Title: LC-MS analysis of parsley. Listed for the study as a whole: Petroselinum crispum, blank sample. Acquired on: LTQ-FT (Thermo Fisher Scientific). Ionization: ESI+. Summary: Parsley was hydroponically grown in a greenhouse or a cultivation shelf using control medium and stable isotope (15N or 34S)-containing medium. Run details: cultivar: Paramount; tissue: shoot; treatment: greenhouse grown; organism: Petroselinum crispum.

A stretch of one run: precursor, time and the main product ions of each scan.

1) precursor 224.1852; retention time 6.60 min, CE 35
MZ: 178.0345, 182.8329, 200.8863, 207.1395, 208.1126
RA: 7, 100, 4, 56, 7

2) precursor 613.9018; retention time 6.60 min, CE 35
MZ: 281.2663, 355.2753, 356.9420, 358.0919, 539.0129, 554.7800, 567.6807, 596.0157, 597.1639
RA: 40, 59, 100, 19, 16, 9, 26, 43, 34

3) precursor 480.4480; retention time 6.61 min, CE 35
MZ: 311.7186, 335.8869, 341.3087, 349.9372, 389.9939, 393.1881, 406.4697, 421.0122, 437.3499, 439.0421, 457.1341, 462.0389, 462.8063
RA: 29, 22, 46, 33, 51, 35, 61, 86, 20, 100, 40, 84, 92

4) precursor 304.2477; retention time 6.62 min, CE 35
MZ: 199.1173, 203.0184, 245.0357, 258.7704, 262.2245, 262.9167, 263.8069, 274.9476, 280.7618, 283.7086, 285.9668, 286.7327
RA: 4, 5, 6, 21, 17, 65, 15, 3, 26, 3, 34, 100

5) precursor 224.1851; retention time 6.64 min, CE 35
MZ: 164.1576, 178.1299, 182.8620, 200.8553, 206.9176, 207.9950
RA: 3, 4, 100, 7, 89, 13

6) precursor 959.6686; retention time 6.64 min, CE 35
MZ: 898.6367, 911.3871, 941.6620
RA: 100, 94, 69

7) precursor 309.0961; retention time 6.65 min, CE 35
MZ: 96.9615, 99.0588, 117.0127, 126.9686, 129.0536, 144.9963, 147.0179, 165.0787, 171.0529, 174.8428, 181.1454, 182.9422, 184.9985, 192.9126, 196.9826, 198.9132, 200.9011, 203.2142, 207.1806, 209.0320, 215.1889, 216.8814, 219.2745, 227.0833, 230.9740, 233.0820, 241.1357, 243.0753, 245.0562, 255.0345, 263.0638, 264.8639, 267.8463, 273.0186, 291.1681
RA: 13, 6, 3, 100, 3, 16, 26, 23, 5, 5, 4, 4, 3, 3, 10, 8, 5, 6, 3, 10, 5, 9, 6, 6, 16, 4, 4, 18, 10, 10, 8, 3, 11, 19, 36

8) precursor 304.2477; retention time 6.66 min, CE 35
MZ: 198.8262, 244.8338, 258.9232, 262.8475, 263.9419, 280.1606, 280.9261, 286.1622, 286.8023
RA: 4, 4, 15, 72, 23, 4, 20, 25, 100

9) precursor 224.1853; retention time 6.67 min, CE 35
MZ: 178.0331, 182.8220, 200.8505, 207.1333, 208.1071
RA: 6, 100, 6, 67, 11

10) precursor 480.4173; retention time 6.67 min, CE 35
MZ: 245.2183, 255.0245, 268.1331, 287.3210, 295.8076, 318.7576, 333.0229, 366.7845, 421.9618, 433.7522, 436.5271, 452.0567, 452.7248, 462.2144
RA: 46, 48, 22, 73, 32, 86, 21, 32, 24, 83, 65, 79, 45, 100

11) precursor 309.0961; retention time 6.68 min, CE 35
MZ: 96.8538, 99.0902, 109.0687, 116.8925, 127.0006, 145.1766, 147.0090, 164.9910, 169.0326, 175.0534, 186.9473, 197.1260, 200.8894, 203.1505, 208.9102, 212.9713, 215.0996, 219.0078, 227.0332, 229.0040, 230.9431, 243.0837, 245.1038, 249.8049, 255.0688, 263.1344, 267.9479, 273.1810, 291.1631, 294.0468
RA: 7, 8, 4, 3, 100, 6, 23, 23, 8, 4, 3, 11, 4, 15, 7, 5, 4, 5, 11, 3, 12, 21, 6, 3, 5, 11, 12, 11, 36, 3

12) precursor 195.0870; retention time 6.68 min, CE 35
MZ: 89.0440, 132.9242, 137.0075, 138.0912, 163.0925, 166.8700, 176.9680
RA: 7, 5, 3, 100, 4, 5, 16

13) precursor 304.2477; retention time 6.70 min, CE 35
MZ: 172.2047, 182.9584, 199.1028, 203.0725, 218.9994, 226.1203, 240.9828, 244.2459, 257.9134, 258.9864, 259.8939, 262.8050, 263.9099, 280.7374, 286.0564, 286.9672, 295.0629
RA: 3, 4, 12, 7, 5, 4, 7, 4, 8, 30, 6, 100, 29, 12, 45, 95, 4

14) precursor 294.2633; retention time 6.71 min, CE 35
MZ: 249.0825, 252.9882, 276.0055
RA: 100, 7, 6

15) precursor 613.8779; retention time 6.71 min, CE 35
MZ: 284.0186, 357.3448, 358.0099, 415.1051, 524.3884, 534.1891, 545.8022, 572.5590, 584.8848, 595.8809, 596.4982
RA: 52, 23, 29, 92, 23, 100, 31, 46, 20, 21, 28

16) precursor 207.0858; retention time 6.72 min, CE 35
MZ: 89.0067, 128.8724, 133.0625, 145.0517, 146.9621, 149.0245, 151.0819, 160.9947, 189.0646
RA: 21, 11, 46, 29, 8, 4, 100, 4, 41

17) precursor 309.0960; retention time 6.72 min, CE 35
MZ: 97.0009, 98.9644, 108.9432, 117.0220, 126.9443, 128.9042, 147.0485, 164.9609, 174.9382, 181.0085, 197.0784, 199.2141, 201.1825, 203.0673, 217.0595, 226.9729, 231.0871, 243.0963, 244.9868, 251.1830, 255.0494, 263.0752, 267.0148, 268.0966, 273.1629, 291.1175
RA: 9, 9, 4, 3, 100, 4, 13, 21, 4, 3, 14, 5, 4, 18, 5, 5, 8, 13, 11, 8, 6, 7, 5, 9, 17, 27

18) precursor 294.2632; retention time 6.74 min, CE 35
MZ: 249.0135, 252.9398, 275.9792
RA: 100, 4, 4

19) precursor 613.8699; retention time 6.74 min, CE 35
MZ: 282.3003, 355.2895, 357.0391, 358.1022, 361.9833, 524.3535, 539.6219, 569.6730, 571.0903, 585.6600
RA: 19, 41, 100, 45, 43, 37, 33, 28, 30, 23

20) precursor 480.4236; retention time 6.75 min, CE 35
MZ: 194.1532, 267.7297, 293.2581, 321.7888, 349.0547, 394.8878, 406.7328, 424.1394, 434.8166, 435.4239, 438.7162, 454.8503, 462.3947, 463.4162
RA: 36, 29, 45, 51, 36, 39, 57, 96, 17, 20, 100, 50, 86, 29

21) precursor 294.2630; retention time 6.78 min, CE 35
MZ: 173.0346, 248.9958, 252.9153, 275.9798
RA: 4, 100, 4, 6

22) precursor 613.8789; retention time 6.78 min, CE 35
MZ: 276.1130, 455.9672, 515.7103, 568.4930, 591.2239, 597.1243
RA: 26, 60, 37, 32, 100, 96

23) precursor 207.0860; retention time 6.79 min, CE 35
MZ: 89.0356, 110.9694, 128.9516, 133.0346, 144.9759, 146.9073, 151.0784, 161.0667, 166.0041, 188.9617
RA: 19, 3, 12, 52, 29, 6, 100, 5, 5, 52

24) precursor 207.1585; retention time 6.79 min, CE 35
MZ: 68.9908, 88.9884, 111.0056, 129.0255, 132.9500, 145.0747, 146.9276, 151.0840, 161.0822, 164.9656, 176.0485, 179.0227, 188.9669
RA: 3, 27, 3, 10, 56, 34, 13, 100, 4, 3, 4, 4, 44

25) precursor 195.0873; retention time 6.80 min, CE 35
MZ: 89.0066, 137.9281, 151.0467, 153.1462, 163.1248, 167.0380, 177.0688
RA: 4, 100, 4, 3, 4, 3, 17

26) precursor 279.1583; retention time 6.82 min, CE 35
MZ: 148.9665, 166.9155, 201.0559, 204.2430, 204.8770, 219.2484, 223.0468, 235.0712, 237.9782, 243.2802, 251.2370, 261.1354
RA: 39, 13, 4, 11, 100, 6, 9, 4, 13, 7, 5, 23

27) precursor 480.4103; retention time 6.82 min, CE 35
MZ: 317.9693, 375.4354, 382.1061, 399.9438, 420.3653, 421.3203, 433.3857, 434.2500, 438.9309, 439.8335, 452.9491, 462.1342
RA: 27, 28, 18, 14, 62, 47, 7, 26, 100, 15, 23, 90

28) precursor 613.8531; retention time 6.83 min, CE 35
MZ: 355.1530, 356.2641, 466.2100, 571.7385, 577.5910, 578.4503
RA: 33, 44, 44, 49, 100, 46

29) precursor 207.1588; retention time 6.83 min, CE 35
MZ: 88.9575, 128.9365, 132.9673, 144.9517, 146.9609, 151.0416, 161.0588, 163.0245, 166.0125, 179.0232, 189.0563
RA: 19, 8, 53, 27, 8, 100, 6, 3, 4, 4, 40

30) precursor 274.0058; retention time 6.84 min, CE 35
MZ: 82.9859, 96.9339, 129.9327, 132.0641, 141.0685, 148.9194, 150.9602, 152.9845, 169.0579, 176.1724, 178.1397, 182.8640, 185.2163, 196.0418, 200.9561, 203.0327, 204.9693, 209.9979, 211.2326, 214.9767, 217.0163, 218.1325, 219.1207, 225.9693, 228.0330, 230.2935, 231.2853, 231.9955, 232.9301, 238.0595, 246.2245, 250.8842, 255.1750, 256.0915, 257.1432
RA: 17, 5, 5, 5, 21, 5, 12, 5, 5, 4, 13, 5, 23, 16, 30, 7, 4, 10, 9, 12, 22, 13, 8, 8, 49, 28, 7, 10, 33, 35, 46, 3, 16, 100, 41

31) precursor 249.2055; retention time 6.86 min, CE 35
MZ: 114.9194, 116.8660, 173.0470, 174.9807, 231.0301
RA: 28, 10, 100, 9, 10

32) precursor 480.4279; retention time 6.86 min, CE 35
MZ: 137.9339, 286.1492, 328.0318, 343.8228, 384.3698, 390.6938, 399.8490, 406.7746, 420.8959, 434.8372, 438.2948, 461.1884, 462.0421, 463.2250, 466.3313
RA: 17, 31, 17, 31, 24, 14, 16, 29, 15, 31, 74, 14, 100, 29, 58

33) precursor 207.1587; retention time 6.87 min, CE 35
MZ: 68.9453, 88.9774, 122.9663, 128.9251, 132.9528, 145.0875, 146.9486, 151.0006, 160.9512, 189.0894
RA: 3, 25, 4, 10, 59, 32, 9, 100, 3, 43

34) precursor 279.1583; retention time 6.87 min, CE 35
MZ: 119.0303, 120.9758, 131.0085, 141.0128, 144.8447, 148.9998, 152.9240, 154.9770, 166.1991, 166.9940, 179.0520, 183.1002, 191.1274, 201.0044, 206.7892, 207.8652, 209.1791, 219.1743, 221.1100, 222.8929, 232.8990, 237.8947, 243.2999, 250.9719, 252.9241, 258.7791, 261.1092
RA: 6, 3, 3, 4, 9, 100, 6, 5, 4, 13, 8, 4, 10, 7, 5, 6, 4, 6, 13, 13, 23, 35, 13, 10, 5, 7, 67

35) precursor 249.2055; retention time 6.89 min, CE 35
MZ: 100.8956, 114.9690, 117.0215, 173.0367, 175.0110, 231.0225
RA: 6, 24, 10, 100, 7, 9

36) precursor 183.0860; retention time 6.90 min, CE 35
MZ: 141.8972, 146.9934, 165.0528
RA: 100, 10, 19

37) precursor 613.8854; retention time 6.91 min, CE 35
MZ: 358.1562, 526.9995, 568.2341, 596.7562
RA: 100, 30, 95, 44

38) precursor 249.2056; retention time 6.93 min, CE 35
MZ: 100.9386, 115.0525, 116.9723, 173.0817, 174.9572, 203.0650, 230.9937
RA: 6, 30, 16, 100, 10, 6, 11

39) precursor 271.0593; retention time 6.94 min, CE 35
MZ: 118.9484, 121.0337, 144.9414, 146.8925, 153.0516, 153.8850, 154.9904, 158.0048, 163.1348, 173.0913, 175.0314, 180.9416, 187.0267, 202.9780, 212.0809, 213.2675, 215.1903, 225.0838, 227.0977, 229.1346, 230.0298, 234.1882, 235.2144, 243.2526, 247.0989, 252.1916, 253.2624
RA: 11, 7, 9, 9, 100, 15, 6, 6, 8, 5, 4, 6, 4, 52, 5, 5, 4, 34, 6, 28, 17, 4, 3, 14, 3, 26, 58

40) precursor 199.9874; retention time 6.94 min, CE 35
MZ: 158.8551
RA: 100
